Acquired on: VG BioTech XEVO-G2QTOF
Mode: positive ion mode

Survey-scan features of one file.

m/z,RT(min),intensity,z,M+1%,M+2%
146.166,0.70,3.5e3,-,-,-
129.139,0.70,1.7e3,-,-,-
151.036,0.72,6.0e3,-,-,-
218.984,0.72,1.2e3,-,-,-
128.019,0.72,1.2e4,-,-,-
111.010,0.72,3.4e3,-,-,-
152.037,0.72,1.4e3,-,-,-
134.996,0.72,1.0e3,-,-,-
382.927,0.72,1.0e3,-,-,-
110.009,0.72,2.0e4,-,-,-
202.971,0.72,4.5e3,-,-,-
216.951,0.72,2.4e3,-,-,-
183.964,0.72,1.8e3,-,-,-
125.986,0.72,1.6e3,-,-,-
200.974,0.72,1.4e4,-,-,-
184.961,0.72,1.9e3,-,-,-
105.003,0.72,1.5e3,-,-,-
182.963,0.73,5.9e3,-,-,-
132.998,0.73,5.3e3,-,-,-
223.989,0.73,4.1e3,-,-,-
114.988,0.73,3.6e3,-,-,-
112.007,0.73,3.5e3,-,-,-
156.014,0.73,2.4e3,-,-,-
129.021,0.73,2.3e3,-,-,-
225.988,0.73,1.6e3,1,18,-
130.017,0.73,2.3e3,-,-,-
201.974,0.73,4.1e3,-,-,-
86.993,0.73,1.5e3,-,-,-
198.940,0.73,3.5e3,1,17,17
224.990,0.73,1.3e3,-,-,-
153.033,0.73,1.1e3,-,-,-
268.948,0.74,1.3e3,-,-,-
114.103,0.75,7.3e3,1,8,-
116.071,0.76,6.1e3,1,12,-
133.097,0.76,1.8e3,-,-,-
130.087,0.76,1.6e3,1,7,-
115.087,0.76,1.7e3,-,-,-
201.072,0.76,1.3e3,-,-,-
406.950,0.78,2.6e3,1,22,35
322.990,0.78,1.5e3,1,11,29
